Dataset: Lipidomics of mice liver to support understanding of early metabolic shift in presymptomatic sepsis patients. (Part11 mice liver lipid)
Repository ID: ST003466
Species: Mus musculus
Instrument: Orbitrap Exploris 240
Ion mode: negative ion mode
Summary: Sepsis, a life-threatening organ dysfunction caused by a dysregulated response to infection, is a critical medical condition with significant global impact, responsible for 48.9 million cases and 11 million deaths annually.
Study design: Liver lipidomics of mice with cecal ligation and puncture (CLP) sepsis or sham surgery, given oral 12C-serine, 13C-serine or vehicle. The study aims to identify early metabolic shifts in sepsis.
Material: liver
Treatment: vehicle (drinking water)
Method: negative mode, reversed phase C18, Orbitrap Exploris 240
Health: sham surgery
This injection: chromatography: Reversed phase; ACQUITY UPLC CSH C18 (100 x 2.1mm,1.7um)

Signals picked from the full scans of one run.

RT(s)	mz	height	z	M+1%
497	1036.089	1.6e5	-	-
498	937.181	1.0e6	1	80
498	899.565	2.4e5	1	50
498	1089.124	1.7e5	-	-
498	804.105	1.5e5	-	-
499	1005.166	3.2e5	1	90
499	1055.153	2.2e5	1	56
499	762.508	1.6e5	1	60
499	843.167	2.4e5	1	67
500	568.494	3.3e5	1	39
500	929.132	3.2e5	1	80
500	963.120	1.9e5	1	89
501	1007.152	3.9e5	1	75
501	803.104	1.7e5	-	-
502	893.156	1.4e6	1	91
502	933.131	2.8e5	1	61
502	932.138	1.8e5	-	-
503	812.544	1.5e5	1	56
504	809.514	6.3e5	-	-
504	879.594	1.5e5	-	-
505	840.575	1.4e6	1	48
505	817.157	9.7e5	1	76
505	776.523	9.3e5	1	51
505	816.576	9.1e5	-	-
505	727.108	5.2e5	1	66
505	790.537	4.7e5	1	63
505	803.196	3.5e5	1	71
507	808.510	1.4e6	-	-
507	870.481	8.6e5	1	46
507	817.579	4.8e5	-	-
507	876.498	4.6e5	1	43
507	938.468	4.4e5	1	55
507	798.482	2.4e5	1	51
507	805.195	2.3e5	1	44
507	838.491	2.2e5	1	48
507	1006.455	2.1e5	1	52
507	810.518	1.9e5	1	27
507	902.496	1.7e5	1	48
507	1000.439	1.7e5	1	59
507	824.484	1.5e5	-	-
507	908.562	1.4e5	-	-
508	935.112	3.6e5	1	78
508	981.118	1.9e5	1	71
508	984.549	1.7e5	1	64
508	853.134	1.7e5	1	85
508	860.470	1.5e5	-	-
508	953.123	6.5e5	1	91
508	863.162	4.0e5	1	80
508	922.578	3.3e5	1	61
508	1118.009	1.7e5	1	67
508	1027.161	1.5e5	1	66
508	1117.012	1.4e5	-	-
509	772.528	4.4e5	1	49
509	863.074	1.7e5	1	68
510	1097.086	6.7e5	1	96
515	288.936	2.4e5	-	-
517	508.876	1.5e5	-	-
517	207.837	2.2e5	-	-
517	1107.980	2.1e5	1	79
517	1105.982	1.6e5	1	89
518	812.581	2.8e5	1	55
519	304.914	7.9e5	-	-
519	440.889	2.4e5	-	-
519	1023.092	2.2e5	1	95
519	372.901	1.9e5	-	-
520	878.591	2.7e5	-	-
520	832.511	2.3e5	1	45
521	1007.145	5.6e5	1	86
521	1026.076	2.1e5	1	81
521	843.167	2.1e5	1	72
521	310.931	1.9e5	-	-
522	242.943	4.1e5	-	-
522	1010.144	2.4e5	1	56
522	801.126	2.0e5	1	70
522	752.523	1.9e5	1	45
522	378.918	1.7e5	-	-
524	869.165	3.2e5	1	81
524	833.189	1.8e5	1	78
526	205.840	2.2e5	-	-
527	884.563	2.0e5	1	45
528	838.596	3.4e5	1	50
529	887.565	3.3e5	1	52
533	219.845	4.3e5	-	-
533	221.842	2.9e5	-	-
534	1257.997	2.1e5	1	61
534	1268.025	1.6e5	1	66
535	1123.103	1.5e5	1	72
535	1247.103	3.8e5	1	106
535	852.470	2.1e5	1	56
535	1149.125	1.5e5	1	76
536	790.499	3.2e5	1	46
536	842.591	2.1e5	-	-
536	920.457	1.6e5	1	37
537	854.591	1.1e6	-	-
537	1013.088	4.2e5	1	92
537	995.077	3.7e5	-	-
537	1132.134	3.1e5	1	90
537	893.153	2.1e5	-	-
537	894.155	2.0e5	1	91
537	856.598	1.6e5	1	30
